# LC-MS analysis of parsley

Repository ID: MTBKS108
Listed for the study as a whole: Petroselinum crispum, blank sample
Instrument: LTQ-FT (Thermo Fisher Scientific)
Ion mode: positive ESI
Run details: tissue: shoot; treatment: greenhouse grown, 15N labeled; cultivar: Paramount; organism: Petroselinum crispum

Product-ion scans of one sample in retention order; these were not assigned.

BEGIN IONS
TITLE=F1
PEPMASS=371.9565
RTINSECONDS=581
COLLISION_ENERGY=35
344.9237 22
339.7260 7
329.9667 8
328.9188 11
326.9388 8
326.0522 47
325.1938 71
315.8828 16
312.9730 100
300.3357 10
298.8423 18
297.9190 16
277.3443 11
275.8498 14
258.9303 14
257.9961 16
256.8648 29
255.8328 17
242.9737 24
241.9565 29
215.0619 18
172.9550 7
END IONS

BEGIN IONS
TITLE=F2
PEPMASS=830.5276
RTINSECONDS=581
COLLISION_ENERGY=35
802.8251 31
784.9515 41
716.6703 100
715.7494 32
714.9239 21
677.1213 29
606.8448 83
556.9382 26
443.8273 23
443.1542 25
END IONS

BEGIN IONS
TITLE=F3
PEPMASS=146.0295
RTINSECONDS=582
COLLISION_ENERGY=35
125.1419 100
117.9828 3
101.9217 3
99.9756 9
99.1087 2
86.9046 23
84.9659 7
END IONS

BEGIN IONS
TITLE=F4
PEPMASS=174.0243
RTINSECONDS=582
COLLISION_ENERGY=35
164.7998 9
161.9220 42
160.0947 4
159.1100 3
156.1272 6
153.1355 100
146.1107 5
132.8600 11
131.9851 6
130.0047 5
129.0665 4
127.9473 18
118.9479 3
118.0681 5
116.0004 5
97.9801 2
END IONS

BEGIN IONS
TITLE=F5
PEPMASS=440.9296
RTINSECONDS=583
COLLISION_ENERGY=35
423.0952 16
412.8221 33
400.0518 23
398.9709 6
397.1430 5
394.7741 72
381.2195 7
368.9458 21
368.2961 6
366.9264 9
344.9987 14
344.3041 9
327.0553 100
325.9778 19
324.8800 13
311.0321 14
297.3594 5
267.1024 7
242.1888 15
239.8581 6
200.8723 9
198.9856 10
END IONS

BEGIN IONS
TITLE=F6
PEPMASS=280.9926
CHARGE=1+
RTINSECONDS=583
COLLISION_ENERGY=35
279.2307 7
270.7744 5
266.0212 17
265.0837 30
264.0839 12
263.2935 19
258.1643 11
254.9976 5
253.8188 28
245.0314 7
243.9614 4
240.8899 100
237.7776 30
236.1824 43
222.9740 31
215.0712 5
199.0664 18
186.8745 5
180.1084 15
124.0369 3
123.1417 6
92.0378 4
END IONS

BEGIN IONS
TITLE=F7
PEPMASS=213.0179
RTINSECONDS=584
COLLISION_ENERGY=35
200.8620 17
194.9154 100
192.0707 12
189.2379 7
184.9358 36
182.9156 70
177.0367 6
171.9226 17
171.0786 14
170.0208 18
168.8923 32
167.0672 70
165.0324 10
159.0950 6
155.0006 17
150.8693 8
148.9235 57
138.8963 5
114.9824 6
98.9061 11
97.9441 7
68.9425 6
END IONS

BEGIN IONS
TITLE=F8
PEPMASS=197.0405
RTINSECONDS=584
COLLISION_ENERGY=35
184.9139 20
178.9911 26
177.0354 9
174.1028 4
169.9691 5
168.9805 23
168.2071 7
167.1016 11
159.9608 6
155.9785 17
154.8361 10
153.0159 100
150.9485 33
142.8955 6
141.1676 4
138.1410 3
123.0794 4
114.8910 8
113.0151 6
104.9284 11
97.0754 4
84.8767 5
END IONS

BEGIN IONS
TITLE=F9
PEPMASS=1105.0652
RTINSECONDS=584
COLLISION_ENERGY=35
1078.3145 98
948.4702 100
END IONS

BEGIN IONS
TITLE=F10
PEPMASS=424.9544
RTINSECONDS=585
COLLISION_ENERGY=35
407.1176 3
401.1913 14
398.7803 3
396.8766 12
395.9111 10
383.8796 100
381.2206 19
379.0449 28
367.2193 4
352.8882 8
351.4363 4
350.7859 9
347.0265 8
336.9162 4
330.0157 4
329.2103 5
326.9811 3
312.1144 3
311.0293 55
310.1022 9
309.0922 14
295.2044 4
END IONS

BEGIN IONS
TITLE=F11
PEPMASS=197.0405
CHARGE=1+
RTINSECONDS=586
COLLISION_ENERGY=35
194.7724 3
193.9194 4
184.8941 7
180.9948 5
179.0971 10
176.0424 15
174.0409 2
169.0026 55
155.9493 21
155.1027 21
154.0729 2
153.0435 100
151.1294 48
141.0021 3
136.9647 3
134.9713 6
127.0443 2
118.9748 6
112.0461 3
110.9642 4
105.0537 5
95.9622 4
END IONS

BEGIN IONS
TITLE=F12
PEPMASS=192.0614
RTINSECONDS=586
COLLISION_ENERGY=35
185.0045 11
182.9886 23
180.0805 39
178.2007 25
174.1793 10
173.2160 9
171.0072 100
169.1649 7
167.9736 13
163.0098 12
159.9761 15
156.0864 37
153.1803 21
151.0001 59
149.9518 24
148.8221 8
145.9824 26
135.0459 18
131.9787 23
124.0000 8
121.8738 7
118.9379 30
END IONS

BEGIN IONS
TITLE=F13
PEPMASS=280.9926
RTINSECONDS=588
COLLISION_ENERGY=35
270.8125 28
264.9985 82
263.0577 29
254.9133 26
253.8282 9
252.7554 55
251.1516 11
241.7815 11
239.9438 68
239.1888 32
238.0513 13
237.0211 33
235.1492 100
233.2155 14
223.9458 10
193.8964 10
192.9830 8
185.0872 11
165.0982 41
156.1336 10
147.8307 9
146.1169 19
END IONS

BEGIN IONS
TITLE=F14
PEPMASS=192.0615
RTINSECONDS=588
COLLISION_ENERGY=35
179.9027 28
173.9997 33
171.0137 100
169.0834 20
164.1174 11
150.9468 29
150.0907 7
149.0349 3
146.9529 3
146.0889 9
134.8786 4
133.0469 4
120.9518 5
119.0565 8
107.9494 10
103.9266 2
END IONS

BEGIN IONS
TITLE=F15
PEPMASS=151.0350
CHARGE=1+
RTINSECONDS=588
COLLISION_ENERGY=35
127.8405 4
109.8664 100
END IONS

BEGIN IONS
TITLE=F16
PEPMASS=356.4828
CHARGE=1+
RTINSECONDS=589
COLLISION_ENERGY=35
337.9733 18
328.9584 8
328.1042 6
314.7850 7
313.0172 13
311.9930 11
310.9768 15
310.0046 10
299.7179 6
282.8827 5
282.0557 6
260.9527 23
259.9212 16
258.9306 22
242.8831 64
241.9339 61
240.9279 100
239.9355 47
238.8427 5
226.9857 7
225.8811 5
199.0610 6
END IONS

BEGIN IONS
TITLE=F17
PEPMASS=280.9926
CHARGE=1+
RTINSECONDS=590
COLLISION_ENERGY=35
271.8293 13
270.8548 21
265.1339 88
263.2818 79
257.9788 15
257.1621 10
252.9978 63
250.9119 15
241.9328 7
239.9291 100
239.2619 18
238.0474 10
237.0703 20
235.1172 73
224.0592 9
222.7729 10
217.2177 7
209.0395 10
206.1980 7
185.0273 17
165.0754 33
152.8509 12
END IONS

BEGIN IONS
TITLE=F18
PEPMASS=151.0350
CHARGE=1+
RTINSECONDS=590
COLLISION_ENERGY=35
127.9243 4
109.9013 100
END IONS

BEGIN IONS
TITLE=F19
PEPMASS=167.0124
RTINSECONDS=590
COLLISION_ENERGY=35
125.8368 100
END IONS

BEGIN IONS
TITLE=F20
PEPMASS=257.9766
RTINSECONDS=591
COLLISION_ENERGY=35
240.0262 4
216.7692 13
212.0232 12
198.9699 100
END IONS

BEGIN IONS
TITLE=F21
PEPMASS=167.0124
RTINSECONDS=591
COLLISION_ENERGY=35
156.0287 25
149.1237 100
141.0645 12
136.9769 19
124.0764 8
122.9550 12
121.0385 6
END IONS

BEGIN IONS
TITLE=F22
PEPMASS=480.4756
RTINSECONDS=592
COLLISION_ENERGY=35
476.4327 40
474.6730 49
469.6509 23
467.9080 36
459.9813 61
458.8970 32
452.9537 61
452.1316 63
450.0507 31
444.2319 30
435.0379 64
434.1282 46
407.0132 57
384.2585 22
367.0377 100
366.1776 35
364.3242 52
351.0655 40
350.0206 30
349.0486 33
345.7840 34
257.7684 62
END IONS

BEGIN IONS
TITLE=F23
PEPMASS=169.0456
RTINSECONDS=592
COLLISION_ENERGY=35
145.9037 5
127.8831 100
END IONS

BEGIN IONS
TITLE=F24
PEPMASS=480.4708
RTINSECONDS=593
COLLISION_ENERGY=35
474.9202 33
460.1255 100
459.2997 60
456.9319 21
453.0534 43
452.3455 36
443.1115 27
441.2254 19
438.9896 26
436.1507 24
435.0296 19
434.2281 38
425.0658 35
421.3852 20
406.9471 58
406.1270 50
366.9429 45
365.8972 33
353.0430 18
351.0044 41
349.8777 37
348.9481 36
END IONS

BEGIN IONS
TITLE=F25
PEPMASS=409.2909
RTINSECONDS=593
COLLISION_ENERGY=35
404.6945 8
399.8700 5
397.1457 11
391.2148 11
389.0215 6
382.6830 6
381.9045 10
380.9406 31
378.9221 5
376.9549 9
365.9935 8
365.0089 24
362.8982 39
351.0970 13
337.1026 11
334.9998 17
333.1808 5
314.2705 5
312.3334 16
296.2360 11
295.0960 100
246.2483 6
END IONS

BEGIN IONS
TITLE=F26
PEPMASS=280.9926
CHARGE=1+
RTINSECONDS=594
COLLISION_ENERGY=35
264.9443 13
259.8465 11
254.9579 4
247.2608 4
242.0227 100
240.9469 3
239.0522 2
237.1281 20
198.9653 3
180.1463 9
163.1339 2
END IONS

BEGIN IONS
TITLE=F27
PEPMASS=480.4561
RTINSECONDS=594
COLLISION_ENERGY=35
468.9817 20
468.1061 63
465.8644 33
462.1186 17
460.0247 69
458.9357 70
452.8976 58
451.9651 20
443.0395 20
434.9550 37
433.9485 40
407.0601 23
370.7457 18
367.7854 23
366.9527 61
365.8525 21
350.9470 100
349.9769 19
348.2673 28
345.7632 18
257.9857 61
214.8282 23
END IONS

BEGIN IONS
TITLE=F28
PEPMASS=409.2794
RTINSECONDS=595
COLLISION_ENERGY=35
400.1256 8
397.4544 10
392.8380 4
392.1573 8
390.8571 5
383.2431 11
381.9920 11
381.0390 16
379.2416 4
365.1080 9
363.0476 29
356.0665 6
353.1057 9
351.2163 6
336.8071 11
335.9771 7
334.9257 12
332.8553 7
312.1107 6
296.2775 6
295.1792 100
198.9583 5
END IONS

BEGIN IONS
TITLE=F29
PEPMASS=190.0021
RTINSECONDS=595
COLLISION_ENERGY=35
181.1855 17
178.0450 22
174.9102 10
172.0702 15
169.0328 62
167.1063 12
161.8823 19
161.0453 10
156.9370 26
148.9267 80
148.0031 34
147.0582 67
145.9515 29
144.0275 64
143.0947 35
134.0223 7
133.0904 23
131.0783 9
129.9943 100
128.9206 46
103.0077 7
69.0244 24
END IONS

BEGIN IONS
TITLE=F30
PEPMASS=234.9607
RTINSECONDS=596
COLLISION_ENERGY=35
222.8975 4
217.0312 53
216.0260 8
213.9654 8
211.1222 3
207.1827 9
206.2565 4
197.9923 3
193.0643 7
191.1347 14
189.0701 100
188.2242 27
186.9102 4
179.0872 36
175.0631 4
156.8240 3
153.9075 2
142.9904 4
131.0419 4
123.0275 3
122.0088 12
105.0538 5
END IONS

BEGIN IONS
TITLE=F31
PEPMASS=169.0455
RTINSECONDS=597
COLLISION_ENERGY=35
145.9222 5
127.8995 100
END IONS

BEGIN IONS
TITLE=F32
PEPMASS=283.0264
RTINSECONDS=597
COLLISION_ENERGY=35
270.8904 7
267.1013 3
265.0276 13
259.7576 13
255.1009 15
252.9641 2
247.3076 5
241.9063 100
239.0277 7
238.2695 3
237.1330 22
224.0471 2
223.1750 2
219.0475 4
198.9516 3
180.2171 20
170.9266 3
168.9808 4
END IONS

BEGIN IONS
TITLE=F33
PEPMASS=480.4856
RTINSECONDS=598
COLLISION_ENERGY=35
475.7102 13
463.1037 9
459.8215 100
459.0519 79
458.3146 10
452.7398 9
444.9717 11
443.0638 38
435.2191 19
434.1526 36
424.2456 11
366.9090 56
350.8983 19
349.8490 52
348.8849 23
344.9726 9
329.9886 9
328.9012 28
273.7677 14
271.8771 16
258.0199 33
198.7850 10
END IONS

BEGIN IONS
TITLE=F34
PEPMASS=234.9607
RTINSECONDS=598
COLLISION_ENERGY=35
227.9964 3
225.2238 6
220.9893 5
217.1092 40
208.7536 6
206.8641 28
193.0533 6
190.8835 23
190.1644 6
189.0535 100
187.9174 15
187.0621 8
179.0953 43
176.9723 5
175.0523 7
171.0316 5
152.8963 3
141.0947 3
131.0204 8
129.9920 3
128.8419 4
121.9341 7
END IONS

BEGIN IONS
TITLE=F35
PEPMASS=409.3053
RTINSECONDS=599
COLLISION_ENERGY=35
406.3988 11
405.3846 6
401.9553 4
396.7913 9
383.9881 4
380.9580 16
370.3640 6
364.8129 6
363.1587 12
354.0981 4
352.9857 8
351.4104 4
338.7941 4
336.9982 3
336.3120 4
334.8853 12
333.2593 4
296.1757 10
295.1631 100
259.8204 6
201.1149 4
200.1236 7
END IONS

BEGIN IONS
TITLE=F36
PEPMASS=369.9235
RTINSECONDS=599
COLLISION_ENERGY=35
351.2099 10
341.9884 13
328.8318 6
326.9066 16
325.9783 34
325.3236 8
323.1859 19
314.9179 5
313.9238 15
297.0255 19
296.1385 21
275.0009 12
273.7702 26
272.9018 21
259.0029 8
257.9240 8
256.9387 30
255.9715 60
254.8838 100
240.8520 27
239.8985 56
239.1439 15
END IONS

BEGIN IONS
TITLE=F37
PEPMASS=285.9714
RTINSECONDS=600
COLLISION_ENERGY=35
268.3115 7
267.2185 4
262.9443 4
257.9557 26
257.2685 7
244.9524 9
244.0656 7
243.1815 4
241.9990 4
241.0005 4
239.9871 100
239.0296 19
226.9388 4
170.8648 2
END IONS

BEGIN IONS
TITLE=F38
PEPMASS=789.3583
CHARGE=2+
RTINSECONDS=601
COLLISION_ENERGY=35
962.3840 3
948.7534 4
918.0617 2
905.7407 4
904.2294 2
848.9355 2
818.9426 3
765.8699 7
761.8566 5
759.2896 2
743.6435 6
742.7062 100
675.7631 26
674.7268 69
673.8833 28
672.7938 17
659.5052 3
658.6982 4
560.7577 4
556.9028 3
442.9390 2
429.9213 3
END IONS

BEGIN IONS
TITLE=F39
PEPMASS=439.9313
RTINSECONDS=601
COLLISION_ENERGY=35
422.1281 20
421.2176 20
416.3982 16
412.1137 17
411.4989 31
398.9425 39
397.1479 20
393.7691 100
387.1532 13
384.9502 17
353.7927 13
344.8676 11
343.9716 29
326.9122 20
326.0691 83
324.9001 79
323.1543 16
315.9103 15
309.9629 19
239.8106 20
224.1786 19
215.1202 11
END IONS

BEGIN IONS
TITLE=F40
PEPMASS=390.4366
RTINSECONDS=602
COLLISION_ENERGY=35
381.1378 20
376.7430 25
371.8264 18
366.7693 27
361.7143 63
360.9698 12
349.3302 25
347.0536 43
345.9477 100
344.9430 71
344.1402 62
342.0571 13
334.1471 15
330.9452 65
328.9826 15
317.8110 44
316.9743 64
295.0847 32
275.9852 25
275.2177 13
260.7673 21
257.7915 15
END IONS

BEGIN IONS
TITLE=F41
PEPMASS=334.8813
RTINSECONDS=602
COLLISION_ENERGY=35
331.9289 3
310.8743 4
306.8949 5
305.6778 15
293.2153 5
290.9520 2
290.1791 4
289.1529 45
288.1659 100
287.1108 14
275.1307 3
260.9004 3
230.2441 3
223.0460 3
220.8967 7
218.9726 60
215.0533 15
191.1172 3
186.7990 2
183.9944 2
END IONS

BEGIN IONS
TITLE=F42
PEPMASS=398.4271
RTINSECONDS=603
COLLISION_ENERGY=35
370.7350 34
353.0132 100
END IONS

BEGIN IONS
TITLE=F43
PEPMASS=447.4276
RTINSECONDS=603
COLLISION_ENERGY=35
418.8707 5
403.9331 2
401.9832 4
400.9943 16
387.9696 4
374.8782 2
373.9335 3
351.0802 2
350.1280 6
348.9672 3
347.9406 5
333.8477 14
332.8362 100
331.8443 15
330.9300 62
328.9381 4
317.0223 3
218.9444 8
214.9188 7
END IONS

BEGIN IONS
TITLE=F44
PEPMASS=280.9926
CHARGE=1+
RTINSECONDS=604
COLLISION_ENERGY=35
270.9680 3
265.1742 17
259.9103 8
254.9540 9
247.2443 3
241.8593 100
238.9734 7
237.0943 34
227.1528 2
181.1366 3
180.1325 17
121.1214 4
109.0993 3
END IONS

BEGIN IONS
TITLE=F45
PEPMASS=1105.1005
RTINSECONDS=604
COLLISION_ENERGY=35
988.8495 100
903.9017 69
END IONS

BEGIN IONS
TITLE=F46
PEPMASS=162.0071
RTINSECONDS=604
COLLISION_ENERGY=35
153.1780 23
149.8916 57
143.9450 58
140.9841 100
139.0746 32
134.0556 71
133.0015 47
132.0049 6
124.1360 17
118.9301 13
117.9420 20
115.9990 59
115.0162 12
108.9732 5
107.0239 5
105.0819 4
104.0054 6
98.9370 14
98.1347 5
90.9673 11
END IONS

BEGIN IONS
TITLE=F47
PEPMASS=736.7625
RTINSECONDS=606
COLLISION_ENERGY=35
722.6185 15
709.9279 22
708.8946 46
702.6471 11
690.6897 10
674.0115 16
672.8830 13
671.7377 19
662.3152 10
629.1109 13
622.8057 69
621.5707 11
607.9106 35
607.1405 100
606.5318 77
604.6292 41
598.4630 11
588.8666 28
582.9888 10
491.0098 10
476.9108 16
400.2720 12
END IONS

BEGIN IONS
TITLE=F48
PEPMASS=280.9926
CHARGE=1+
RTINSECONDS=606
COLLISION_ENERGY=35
266.8708 5
265.1122 10
259.7539 12
255.0234 12
247.1267 5
241.9947 100
239.0252 6
238.0236 4
236.9632 20
236.1567 14
226.8383 5
224.8869 4
223.1696 2
180.1152 11
149.0547 4
134.9768 2
108.9830 5
END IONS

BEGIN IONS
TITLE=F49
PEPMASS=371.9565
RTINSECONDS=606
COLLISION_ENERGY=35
354.0386 13
353.1918 13
344.9800 24
343.8841 8
328.9173 27
327.8228 31
327.0120 22
325.9987 23
325.1039 33
315.9023 19
312.9635 100
298.8425 12
297.9490 17
283.1302 18
259.0088 32
257.9989 18
256.9937 30
255.8937 17
254.8121 8
242.8844 10
241.9774 21
215.0365 16
END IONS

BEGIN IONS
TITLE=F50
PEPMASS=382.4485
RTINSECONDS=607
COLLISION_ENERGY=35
372.7437 2
354.8659 35
336.8931 100
END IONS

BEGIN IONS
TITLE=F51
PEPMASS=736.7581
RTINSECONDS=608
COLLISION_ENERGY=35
709.0459 9
707.0687 16
701.2173 20
690.6752 38
688.8541 23
680.3959 12
677.1605 7
670.8480 11
663.0760 10
651.9576 10
640.3804 17
623.9280 10
622.9766 31
621.9039 8
606.9223 100
606.1252 6
588.6635 28
587.9183 9
583.1487 27
557.1954 12
476.8984 12
459.6948 8
END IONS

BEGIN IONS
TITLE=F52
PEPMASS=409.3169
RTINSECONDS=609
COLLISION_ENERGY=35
395.0806 5
391.0359 3
387.2694 3
385.9892 5
382.2167 4
380.8182 14
378.9043 3
368.2906 3
366.3409 3
365.0043 18
363.0963 21
358.0303 4
353.0096 5
337.1829 3
335.0573 10
307.0100 3
298.8663 4
296.2529 11
295.2152 100
293.0915 4
292.0988 3
255.2577 3
END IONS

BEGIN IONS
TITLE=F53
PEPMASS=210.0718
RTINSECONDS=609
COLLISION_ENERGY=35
202.9304 2
201.1059 20
197.8604 12
195.0382 21
193.8540 3
193.1439 30
192.0276 38
189.2143 39
186.8955 7
181.8559 16
168.9192 100
167.9311 25
166.0425 6
163.9806 14
163.0726 3
153.8975 3
150.9228 4
135.8207 2
118.0650 2
89.8941 2
END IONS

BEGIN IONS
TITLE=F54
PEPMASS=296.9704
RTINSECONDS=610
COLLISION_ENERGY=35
285.2228 3
282.2706 3
281.0406 3
279.2570 15
276.3295 3
274.0786 2
268.9335 10
255.9476 41
255.1351 3
252.8656 5
251.0707 43
182.8864 100
148.9966 3
END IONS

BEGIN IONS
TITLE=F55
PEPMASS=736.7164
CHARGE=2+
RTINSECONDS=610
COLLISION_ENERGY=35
984.5557 13
692.8734 25
647.1628 17
623.1793 81
606.8193 38
588.7055 100
577.0119 19
443.0356 31
END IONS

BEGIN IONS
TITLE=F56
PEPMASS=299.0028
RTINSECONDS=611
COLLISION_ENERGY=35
281.2084 6
277.9312 3
275.2298 4
270.8681 7
257.9064 100
255.9589 5
255.2907 5
253.0753 13
252.0892 6
240.0836 2
239.0685 2
184.9698 13
183.8596 2
182.9557 11
END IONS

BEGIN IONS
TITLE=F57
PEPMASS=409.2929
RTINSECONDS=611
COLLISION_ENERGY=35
395.4340 8
391.7143 4
390.9160 14
388.1135 6
381.1058 4
380.2316 4
366.3886 7
365.3606 16
364.6732 9
363.9086 7
363.1124 13
352.9331 7
351.1863 4
339.0647 3
335.4175 5
313.0009 5
312.1492 4
296.1664 10
295.2477 100
291.0421 5
247.2537 4
214.9273 8
END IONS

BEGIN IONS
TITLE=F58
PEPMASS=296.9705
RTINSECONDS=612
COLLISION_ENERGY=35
281.0982 9
279.1719 20
273.1846 3
269.0449 4
261.1235 4
255.8188 100
253.0684 4
250.9997 27
237.1758 4
200.8736 4
182.9537 37
END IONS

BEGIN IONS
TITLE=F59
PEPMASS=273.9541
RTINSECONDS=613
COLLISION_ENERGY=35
255.9818 5
255.1941 10
250.8989 13
232.8028 90
231.1674 2
229.8866 3
227.9131 15
226.1407 2
217.1002 3
214.9694 100
191.0519 2
END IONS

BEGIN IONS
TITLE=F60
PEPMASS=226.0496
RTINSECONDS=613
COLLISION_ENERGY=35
205.0738 3
202.8135 15
184.8779 100
END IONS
